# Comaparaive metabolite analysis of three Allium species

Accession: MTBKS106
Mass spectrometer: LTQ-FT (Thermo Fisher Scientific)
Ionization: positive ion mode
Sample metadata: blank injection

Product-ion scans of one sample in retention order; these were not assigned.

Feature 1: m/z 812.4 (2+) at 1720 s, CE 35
- +++ >40%: 680.7 737.4
- ++ 10-40%: 667.0 681.5 723.6 736.7 738.0 788.8 802.6 1165.6 1166.6
- + <10%: 666.2 679.9 722.9 728.7 789.5 794.2 995.6 1066.5 1067.5 1164.6 1167.6 1222.6 1223.6

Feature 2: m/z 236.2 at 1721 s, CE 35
- +++ >40%: 86.1 87.1 166.1
- + <10%: 151.0

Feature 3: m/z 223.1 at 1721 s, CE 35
- +++ >40%: 207.1
- + <10%: 209.0

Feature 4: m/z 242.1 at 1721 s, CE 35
- +++ >40%: 201.1 204.1 223.1 224.2 228.9 232.7
- ++ 10-40%: 85.1 97.2 116.2 157.5 168.0 171.2 196.2 197.3 200.5 206.0 219.2 221.5 225.1 226.0 233.3 235.2 240.3
- + <10%: 128.8 130.2 139.1 184.2 214.2

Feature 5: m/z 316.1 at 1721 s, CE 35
- +++ >40%: 260.8 270.1 273.3 274.9 288.0 297.5 298.1
- ++ 10-40%: 106.1 114.2 214.0 241.6 248.5 254.7 258.3 272.5 279.2 283.2 284.1 286.3 300.2 302.1 302.9 308.7
- + <10%: 160.2 231.7 289.1 299.6 306.4

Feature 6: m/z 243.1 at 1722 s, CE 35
- +++ >40%: 225.3
- ++ 10-40%: 102.2 161.2 169.1 183.0 196.4 197.3 199.0 201.1 201.9 211.2 212.0 213.1 215.0 222.6 224.3 228.1 233.7 235.5
- + <10%: 88.2 119.0 133.1 159.3 186.2 199.8 206.2 207.3 216.1

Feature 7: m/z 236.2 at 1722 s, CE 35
- +++ >40%: 86.1 87.2 166.1
- + <10%: 151.2

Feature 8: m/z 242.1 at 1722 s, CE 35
- +++ >40%: 200.4 201.1 205.4 223.5 224.2
- ++ 10-40%: 88.0 116.2 123.2 130.1 152.9 157.0 160.4 165.1 169.4 204.0 214.2 215.9 222.1
- + <10%: 109.2 113.2 144.2 167.8 183.7 185.5 196.0 213.4 219.0 221.5

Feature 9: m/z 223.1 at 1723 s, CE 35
- +++ >40%: 207.0
- + <10%: 209.0

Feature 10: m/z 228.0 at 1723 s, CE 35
- +++ >40%: 186.9 211.0 212.1
- ++ 10-40%: 88.0 165.2 199.3 209.2 210.1
- + <10%: 95.2 109.2 135.3 144.2 150.4 158.0 166.2 167.3 175.0 177.2 185.3 191.2 193.1 195.2 197.3 213.1 214.1 215.9

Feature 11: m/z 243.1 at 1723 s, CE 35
- +++ >40%: 201.9 225.1
- ++ 10-40%: 149.3 183.0 185.3 188.1 196.4 214.9 230.9 233.7 234.5 235.3
- + <10%: 102.2 105.4 143.2 144.1 145.2 147.1 157.1 174.1 179.8 199.2 213.2 218.0 219.1 223.1 226.2 227.0

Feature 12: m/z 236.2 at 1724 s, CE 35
- +++ >40%: 86.2 87.1 166.1
- + <10%: 151.1 221.2

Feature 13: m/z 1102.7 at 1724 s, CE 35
- +++ >40%: 665.2 666.4
- ++ 10-40%: 485.5 486.3 607.3 647.3 648.4 1044.5 1084.7
- + <10%: 339.3 504.3 608.5 746.4 835.2 860.4 892.5 893.4 971.1 971.8 1083.7

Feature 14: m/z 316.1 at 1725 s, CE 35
- +++ >40%: 250.9 270.1 298.2 307.3
- ++ 10-40%: 100.0 157.1 185.3 200.1 214.2 249.8 254.3 260.3 261.1 263.6 267.3 273.1 274.9 279.3 283.2 284.1 286.3 288.2 289.0 294.1 299.2 302.0 304.4 316.5

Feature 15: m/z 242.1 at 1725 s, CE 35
- +++ >40%: 200.8 204.0 224.2
- ++ 10-40%: 141.0 155.0 157.2 186.0 199.2 206.0 214.2 221.2 225.1
- + <10%: 81.4 88.0 107.1 116.0 120.1 140.0 171.3 183.0 188.2 196.1 198.4 209.3 210.2 219.1 232.6 233.8

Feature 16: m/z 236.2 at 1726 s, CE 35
- +++ >40%: 86.1 87.2 166.1
- + <10%: 151.2 221.1

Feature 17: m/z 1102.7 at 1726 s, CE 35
- +++ >40%: 665.3 666.3
- ++ 10-40%: 485.3 486.2 647.3 648.3 892.4 1044.6 1084.7
- + <10%: 372.5 487.3 504.2 505.2 607.3 608.4 746.4 835.4 893.3 971.3 989.3 1043.9 1074.7 1083.7

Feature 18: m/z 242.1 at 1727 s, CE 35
- +++ >40%: 201.0 203.9 205.9 221.4 223.6 224.3
- ++ 10-40%: 88.2 100.0 102.2 125.1 129.0 142.3 157.3 169.8 196.0 200.2 201.8 214.0 215.9 220.2 225.3 226.9 228.3 234.2
- + <10%: 158.2 171.2 184.1 184.9

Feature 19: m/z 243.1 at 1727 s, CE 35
- +++ >40%: 202.0 225.2
- ++ 10-40%: 145.2 155.1 158.7 161.2 185.2 192.1 197.1 199.2 215.3 222.4 230.9 233.9 235.2
- + <10%: 102.4 105.4 116.2 159.4 165.1 174.1 183.2 186.2 200.2 210.9 216.1 231.9 235.9

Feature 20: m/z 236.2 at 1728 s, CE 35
- +++ >40%: 86.1 87.1 166.1
- ++ 10-40%: 151.0

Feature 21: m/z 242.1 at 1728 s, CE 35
- +++ >40%: 201.0 204.0 214.1 219.1 221.4 223.5 224.2 225.2 232.7
- ++ 10-40%: 71.0 88.3 109.3 155.1 156.2 157.1 159.0 160.4 170.1 182.1 186.3 196.1 198.3 206.2 207.2 227.3
- + <10%: 107.4 149.1 154.1

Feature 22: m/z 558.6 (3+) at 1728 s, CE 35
- +++ >40%: 462.5 471.7
- ++ 10-40%: 456.5 465.7 503.5 509.5 547.2
- + <10%: 461.8 497.9 537.2 543.7 546.5 707.0

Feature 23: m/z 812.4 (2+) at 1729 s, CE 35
- +++ >40%: 681.0 736.9 737.6
- ++ 10-40%: 666.6 680.2 723.3 789.0 1165.6 1166.5
- + <10%: 667.5 724.1 728.7 738.5 794.5 802.4 803.0 1066.6 1067.5 1164.7 1223.6

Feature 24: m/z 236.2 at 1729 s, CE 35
- +++ >40%: 86.1 87.1 166.1
- + <10%: 151.1 221.1

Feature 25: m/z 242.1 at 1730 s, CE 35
- +++ >40%: 200.9 224.1
- ++ 10-40%: 140.2 142.2 171.1 172.1 199.9 204.0 212.2 214.0 214.9 219.4 221.0 221.9 225.3 233.1
- + <10%: 81.1 100.0 109.0 131.0 167.3 169.2 176.1 182.3 205.8 210.9 213.2 227.4

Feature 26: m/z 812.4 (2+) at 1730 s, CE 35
- +++ >40%: 681.0 736.9 737.6
- ++ 10-40%: 667.0 680.2 723.7 788.9 789.5 1165.5 1166.6
- + <10%: 666.2 682.0 722.9 728.5 729.1 738.5 793.8 794.6 802.4 803.1 1066.5 1067.4 1164.6 1167.6 1222.6 1223.7

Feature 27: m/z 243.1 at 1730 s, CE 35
- +++ >40%: 225.1
- ++ 10-40%: 88.1 121.2 126.9 169.2 173.4 182.7 193.1 197.0 198.7 202.0 215.0 217.0 221.1 221.8 227.3 234.3 235.6
- + <10%: 125.4 137.2 183.5 187.1 189.2 211.0 212.2 213.9 220.0 223.0

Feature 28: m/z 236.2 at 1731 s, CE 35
- +++ >40%: 86.1 87.1 166.1
- + <10%: 151.1 221.2

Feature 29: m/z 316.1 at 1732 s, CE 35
- +++ >40%: 260.9 270.3 274.4 288.1 298.3 307.0 308.0
- ++ 10-40%: 106.0 109.0 177.1 181.9 200.5 215.2 216.2 226.1 241.1 242.1 251.1 268.2 273.1 275.2 279.2 280.3 295.1 297.3 301.3 303.6
- + <10%: 289.1

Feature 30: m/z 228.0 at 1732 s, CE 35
- +++ >40%: 186.9 211.1
- ++ 10-40%: 209.2 212.0
- + <10%: 88.2 102.1 133.1 175.2 184.0 200.2 207.0 207.8 210.1 213.2

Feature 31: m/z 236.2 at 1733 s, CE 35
- +++ >40%: 86.1 87.2 166.2
- + <10%: 151.1 221.1

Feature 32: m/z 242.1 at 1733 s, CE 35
- +++ >40%: 201.0 224.2
- ++ 10-40%: 185.1 198.2 204.1 205.5 206.2 218.6 221.3 225.2 229.4
- + <10%: 88.2 109.2 113.4 168.2 171.3 178.3 182.5 186.2 192.9 196.1 213.2 214.0 215.8 223.3 234.1 240.4 241.9

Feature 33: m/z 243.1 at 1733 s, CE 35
- +++ >40%: 225.0
- ++ 10-40%: 88.2 202.0 215.4 222.6 227.3 233.9 235.3 235.9
- + <10%: 73.3 109.3 139.2 185.8 189.1 197.2 201.0 207.2 216.0 228.1 241.2 243.5

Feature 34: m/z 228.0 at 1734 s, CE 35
- +++ >40%: 186.9 211.1
- ++ 10-40%: 209.2 210.2 212.1
- + <10%: 130.2 165.3 166.3 181.9 184.1 195.2 207.1 218.7

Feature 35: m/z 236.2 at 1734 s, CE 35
- +++ >40%: 86.1 87.1 166.1
- + <10%: 151.2

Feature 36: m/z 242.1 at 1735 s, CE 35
- +++ >40%: 200.9 224.0
- ++ 10-40%: 88.2 129.8 158.2 185.4 197.7 204.2 206.0 206.7 214.2 221.2 221.9
- + <10%: 102.1 121.3 149.4 157.3 165.2 168.3 171.2 178.1 186.1 204.9 212.7 225.0 230.8 233.8 241.9

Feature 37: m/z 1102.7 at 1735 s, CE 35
- +++ >40%: 665.3 666.3 1084.7
- ++ 10-40%: 485.3 486.3 607.2 608.3 647.3 648.3 1044.4
- + <10%: 339.2 487.3 505.4 536.4 633.4 746.4 892.4 970.6 971.5 989.3 1084.0

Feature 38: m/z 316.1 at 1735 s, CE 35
- +++ >40%: 273.0 298.2
- ++ 10-40%: 235.9 256.1 259.5 261.1 270.1 275.0 278.4 288.1 294.9 297.1 306.4
- + <10%: 171.1 183.4 185.2 199.3 233.0 252.1 269.1 274.3 283.4 292.4 299.6 300.3 301.1 301.9 309.2

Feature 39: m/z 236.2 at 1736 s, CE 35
- +++ >40%: 86.1 87.1 166.0
- + <10%: 151.2 221.1

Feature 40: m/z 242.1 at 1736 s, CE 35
- +++ >40%: 200.9
- ++ 10-40%: 171.0 195.7 204.0 206.0 219.1 221.5 223.5 224.2 225.0 232.6
- + <10%: 96.1 100.0 109.3 130.2 141.7 158.3 163.1 167.9 169.1 170.0 177.1 182.4 198.3 212.1 212.9 230.8 234.4

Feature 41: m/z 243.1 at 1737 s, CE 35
- +++ >40%: 187.1 197.3 202.1 215.0 225.2 234.4
- ++ 10-40%: 83.4 97.4 105.2 123.1 138.4 147.5 155.3 157.1 169.0 172.2 177.1 179.1 188.1 198.2 199.2 199.9 201.1 224.3 229.4 233.5 235.4 242.9

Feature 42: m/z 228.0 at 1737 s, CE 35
- +++ >40%: 187.0 211.1 212.1
- ++ 10-40%: 209.2 210.1
- + <10%: 88.2 116.2 175.3 181.3 184.1 191.3 200.1 207.1

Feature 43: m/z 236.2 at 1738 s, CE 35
- +++ >40%: 86.1 87.2 166.1
- ++ 10-40%: 151.1
- + <10%: 221.1

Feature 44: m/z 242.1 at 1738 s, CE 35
- +++ >40%: 200.9 224.2
- ++ 10-40%: 206.6 214.1 219.4 221.4
- + <10%: 85.1 113.2 130.3 154.4 172.3 178.2 186.1 196.2 199.3 204.1 205.4 212.2 223.0 225.1 229.7 230.3

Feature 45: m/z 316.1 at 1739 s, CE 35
- +++ >40%: 270.1 298.3
- ++ 10-40%: 177.2 260.9 269.0 273.1 274.0 275.0 280.2 288.0 292.5 295.4 297.1
- + <10%: 189.2 219.2 227.9 242.1 246.2 251.2 254.9 263.1 272.0 287.2 289.4 299.1 300.1 304.0 306.8

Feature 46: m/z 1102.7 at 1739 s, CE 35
- +++ >40%: 665.3 666.4 1084.5
- ++ 10-40%: 485.3 486.4 608.4 647.4 648.4 892.2 893.4 1044.4
- + <10%: 391.3 487.3 607.2 745.3 746.2 971.4 989.4

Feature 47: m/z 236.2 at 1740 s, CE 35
- +++ >40%: 86.1 87.2 166.2
- + <10%: 151.2

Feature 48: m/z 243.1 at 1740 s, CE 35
- +++ >40%: 225.2
- ++ 10-40%: 185.2 197.3 199.0 201.2 202.1 215.0 220.2 235.5
- + <10%: 93.2 131.1 135.2 145.1 147.0 157.1 158.0 160.9 169.1 175.1 199.8 204.0 213.1 222.3 227.2 231.3 237.3

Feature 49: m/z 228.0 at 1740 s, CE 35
- +++ >40%: 211.0
- ++ 10-40%: 88.0 165.2 186.9 209.2 210.1 212.0
- + <10%: 102.2 109.2 116.3 133.4 139.3 181.5 182.2 185.3 191.1 198.2 199.8 207.1 213.0 216.3 218.4

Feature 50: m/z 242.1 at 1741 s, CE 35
- +++ >40%: 201.1 224.1
- ++ 10-40%: 116.2 157.2 170.0 181.0 199.2 200.5 205.7 221.3 225.2 233.2
- + <10%: 122.4 137.9 141.3 153.3 159.1 163.5 176.9 185.3 186.3 192.5 196.0 204.1 206.8 211.0 214.2 234.2

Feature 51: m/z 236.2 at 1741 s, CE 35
- +++ >40%: 86.1 87.1 166.1
- + <10%: 151.1 221.2
